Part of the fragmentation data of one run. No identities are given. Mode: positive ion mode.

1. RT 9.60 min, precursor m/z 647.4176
strong (>30%): 337.101 213.074
medium (5-30%): 343.208 325.200 384.206 255.230 645.512 456.343 338.108 121.059 645.469 341.261 455.334 327.141 117.097 182.079 214.076 629.576 95.082 145.169 403.363 214.148 216.918 101.058 172.054 289.182 310.135 385.211 423.199 469.321 177.161 294.163 366.131 377.297 167.066 191.063

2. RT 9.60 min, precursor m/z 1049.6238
strong (>30%): 923.532 1045.730 924.534 1044.726 710.420 795.472 437.215 509.308 982.559 121.102 147.118 379.195 709.414 133.087 181.953 256.189 734.483 1046.736 267.107 328.129 535.330 777.469 1047.775 215.062 327.262 354.852 815.685 261.104 295.259 297.236 326.216 353.341 603.407 606.490 117.094 313.195

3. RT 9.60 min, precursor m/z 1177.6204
strong (>30%): 799.382 800.396 1037.518
medium (5-30%): 177.089 778.419 377.199 1157.694 1155.675 727.333 365.128 378.193 1173.705 817.369 777.400 474.286 873.337 201.102 251.041 367.133 601.386 699.485 728.345 835.582 855.527 325.158 739.526 599.280 802.396 1013.656 203.178 251.091 273.164 819.397 855.573 1055.799 1128.364

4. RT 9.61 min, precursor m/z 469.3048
strong (>30%): 175.017 421.351 214.963 245.222 211.138 172.111 395.369 467.400 239.147 368.322 403.171 407.341 166.962 283.178 289.232 422.348 107.966 315.179

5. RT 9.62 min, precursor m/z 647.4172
strong (>30%): 337.103 213.075
medium (5-30%): 338.099 343.205 385.205 456.333 124.084 164.077 384.209 149.022 256.236 469.329 101.055 162.056 179.071 365.145 386.888 140.080 271.075 297.257 459.299 217.064 254.071 604.420 123.081 141.109 167.070 255.086 281.241 297.288 309.123 509.251 587.456 121.012 122.099 137.054

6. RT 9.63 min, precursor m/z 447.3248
strong (>30%): 149.021
medium (5-30%): 365.129 150.027 122.031 445.300 366.146 192.939 289.182 167.033 265.915 121.027 157.099 317.304 363.014 406.359 184.977 243.936

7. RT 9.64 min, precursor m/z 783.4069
strong (>30%): 337.102
medium (5-30%): 338.105 365.134 469.324 781.654
weak (<5%): 351.136 781.556 262.107 269.712 698.485 535.482 781.465 781.603 252.230 255.232 279.085 707.531 109.101 225.071 273.115 505.838 511.403 780.644 164.105 175.132 325.193 699.490 780.215 218.117 227.194 271.144 478.286 479.291 216.917 261.106 269.242

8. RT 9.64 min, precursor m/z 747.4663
strong (>30%): 251.090 744.543 205.082 149.062 206.086 233.084 295.265 351.111 252.092 744.398
medium (5-30%): 177.088 312.137 666.512 451.353 187.074 463.225 667.559 726.534 238.140 309.270 575.354 745.544 555.372 133.067 327.772 231.191 223.098 497.366 117.089 283.258 301.899 667.520 273.138 308.261 345.207 107.964

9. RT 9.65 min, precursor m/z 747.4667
strong (>30%): 205.084 206.088 309.278 744.530 251.088 233.079 745.538 223.092 133.099 270.099 666.506 147.082 312.136
medium (5-30%): 269.101 163.074 667.529 575.362 252.092 261.120 177.125 745.635 187.071 214.161 219.140 238.141 267.157 269.242 382.249 161.058 216.950 400.955 743.526 159.121 177.087 294.136 298.733

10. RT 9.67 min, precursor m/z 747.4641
strong (>30%): 744.545 745.532 309.273 251.090 205.084 743.527 337.103 173.151
medium (5-30%): 545.421 233.175 269.104 298.736 365.136 382.233 281.244 300.736 91.056 206.087 231.186 246.151 253.096 160.091 468.239 667.527 744.624 156.108 159.136 235.168 261.105 285.864 575.352 121.099 270.107 270.245 308.198 342.255

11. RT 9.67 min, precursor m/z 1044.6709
strong (>30%): 923.530 341.267 111.042 777.479 101.058 129.052 215.125 1027.687 723.435 709.415 183.099
medium (5-30%): 197.119 415.230 629.353 563.355 169.127 429.244 555.381 416.241 577.366 1042.642 133.074 284.200 367.208 1042.272 235.028 241.193 265.076 259.906 281.842 342.899 495.310 730.507 901.510 210.163 343.175

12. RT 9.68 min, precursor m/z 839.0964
strong (>30%): 365.132 269.245 341.267 173.152 337.105 227.196 117.089 836.715 822.634 174.154 555.387 835.552 836.567 542.106 387.263 115.077 159.136 541.118 769.627 310.284 835.724 115.109 233.167 309.277 535.468 673.456 821.621 338.097 761.607
medium (5-30%): 253.194 355.077 663.929 251.053 407.205 107.962 598.404

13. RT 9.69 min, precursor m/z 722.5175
strong (>30%): 231.196 720.629 233.172 115.110 714.033 283.262 685.437 250.146 173.153 261.111 307.258 720.040 117.089 365.131 382.110 720.799 223.149 424.271 718.596 719.654 720.549 298.735 719.549 536.390 719.611 284.263

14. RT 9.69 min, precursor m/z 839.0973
strong (>30%): 173.151 231.195 341.269 115.110 365.134 337.102 836.628 555.384 269.248 835.551 227.194 541.119 322.218
medium (5-30%): 174.148 261.100 589.475 836.559 537.484 821.624 215.127 289.245 836.711 325.187 481.444 837.501 117.090 228.196 542.116 613.537 822.653 101.059 305.155 432.175

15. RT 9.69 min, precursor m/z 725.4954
strong (>30%): 722.550 723.052 723.556
medium (5-30%): 337.101 722.320 117.090 365.137 714.044 231.197 723.326 721.317 115.110 250.142 174.157 485.343 717.524 714.544 173.151 233.178 177.090 381.103 207.136 233.073 237.075 715.035 311.218 714.127
weak (<5%): 116.114 205.084 722.225

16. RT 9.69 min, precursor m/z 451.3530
strong (>30%): 365.133 449.359 149.020 366.139 313.291 169.011 407.334 341.329
medium (5-30%): 251.047 279.162 392.245 433.208 195.125 239.152 363.314 413.266 133.085 135.003 216.178 257.237 449.126 435.364 448.377 448.269

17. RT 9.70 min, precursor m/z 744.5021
strong (>30%): 269.099 251.092 381.227
medium (5-30%): 270.103 187.072 205.084 215.068 742.519 665.488 223.093 742.067 159.080 169.060 309.275 233.174 551.407 133.062 553.373 441.246 131.084 337.101 493.352 383.232 233.079 189.089 261.107 605.524 290.130 308.142 173.149 177.090 206.087 403.209 382.222 460.266 494.351

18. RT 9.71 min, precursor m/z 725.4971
strong (>30%): 723.051 722.550 723.557
medium (5-30%): 173.152 115.109 722.322 714.035 714.540 337.099 250.144 231.193 716.515
weak (<5%): 117.089 115.072 721.325 723.323 385.797 365.130 723.621 722.029 118.091 715.051 366.138 175.128 381.103 294.129 340.204 232.201 356.778 371.245

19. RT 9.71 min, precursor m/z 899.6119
strong (>30%): 896.676 897.179 897.680 173.152
medium (5-30%): 115.109 365.137 231.191 175.130 117.089 233.172 853.588 337.103 889.181 603.533 289.236 291.215 231.158 347.280 174.157 793.565 895.764 232.196 290.239 884.869 890.158 465.345 727.505 895.632 115.072 540.412 369.789 446.434 443.863
weak (<5%): 227.126 108.086 355.276

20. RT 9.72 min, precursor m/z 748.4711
strong (>30%): 745.552 746.548 187.074 215.067 177.088 223.099 205.084 744.536 404.206 159.078 233.079 309.278 575.345 746.656 271.105 391.197 132.987 145.128 291.080 163.078 270.209 745.661
medium (5-30%): 155.060 189.090 233.177 337.095 133.104 231.149 269.244 269.037 403.212 417.269 495.842 521.856 121.065 135.114

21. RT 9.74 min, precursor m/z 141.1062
strong (>30%): 112.086
medium (5-30%): 116.968 113.086 115.964 95.084 98.071 131.959

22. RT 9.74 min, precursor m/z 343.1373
strong (>30%): 163.074 105.032
medium (5-30%): 309.207 141.113 341.265 164.080 173.099 269.246 291.198 341.043 215.063 273.182 311.215 308.199 221.113 293.205

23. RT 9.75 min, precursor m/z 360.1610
strong (>30%): 163.074 105.032
medium (5-30%): 164.078 106.035
weak (<5%): 279.203 321.105 135.042 149.056 165.080 344.311 323.218 343.150 107.967 132.984 277.133

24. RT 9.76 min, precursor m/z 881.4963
strong (>30%): 337.313 177.089 545.236 269.243 338.312 879.729 345.120 759.497 599.283 878.602 105.033 546.234 559.422 879.595 738.509 666.463 377.193 423.191 559.382 365.138 178.090 270.221 124.047 239.167 600.274 760.499 869.515
medium (5-30%): 112.047 505.342 853.853 877.588 313.016 327.759 657.955 392.847 470.311

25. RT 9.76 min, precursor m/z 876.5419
strong (>30%): 177.089 337.308 377.193 665.450
medium (5-30%): 105.031 537.417 338.314 578.305 873.668 859.553 201.115 129.053 577.302 111.041 378.201 111.117 174.105 476.684 297.250 311.295 323.146 519.909 577.365 737.505 109.099 221.143 344.185 437.219 449.379 471.286 495.279 725.815 873.549 195.098 205.078 269.712

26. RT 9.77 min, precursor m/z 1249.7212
strong (>30%): 1245.815 1246.838 1123.628 197.111 208.894 363.913 129.057 590.803 663.454 1244.796 339.275 415.233 495.191 128.146 420.846 530.296 215.127 270.971 488.872 522.283 764.465 910.572 977.628 101.059 337.100 363.250 398.221 506.197 738.754 777.493 849.646 112.049 233.076 247.110 559.979 583.409

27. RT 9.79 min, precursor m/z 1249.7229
strong (>30%): 1244.840 1245.825 1246.830 179.101 201.108 130.061 215.126 202.115 422.953 197.120 230.938 233.903 114.993 466.297 134.993 225.075 255.185 265.948 325.172 352.859 644.298 221.081 310.198 692.823 883.815 96.919 101.057 123.941 161.018 199.179 328.227 373.203 396.901 404.142 674.515 275.051

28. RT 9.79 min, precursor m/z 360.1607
strong (>30%): 163.074 105.032
medium (5-30%): 164.077 106.035
weak (<5%): 165.078 279.211 107.966 163.009 149.019 199.064

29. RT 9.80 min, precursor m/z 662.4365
strong (>30%): 365.136 660.588 281.243 233.176 283.259 226.072 184.880 257.236 212.171 282.257 298.733 151.071 152.081 356.788 247.169 383.131 227.198 214.160 267.228 305.874 487.316
medium (5-30%): 377.780 643.586 135.116 607.397 93.071 257.875 311.291 339.242 354.834 659.613 89.019 123.116 171.011 174.146 178.107

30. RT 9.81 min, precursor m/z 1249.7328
strong (>30%): 1245.824 909.522 1247.804 129.051 197.119 1123.643 216.921 329.254 271.177 492.672 1049.671 192.924 203.008 265.958 275.163 402.250 1246.999 155.129 313.262 365.142 366.912 198.120 221.078 254.902 256.893 369.097 407.366 511.916 1160.106 309.148 416.222 615.518 639.467 665.432 745.545 763.475

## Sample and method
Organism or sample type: Homo sapiens
Mass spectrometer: maXis
Material: skin swab
Dataset: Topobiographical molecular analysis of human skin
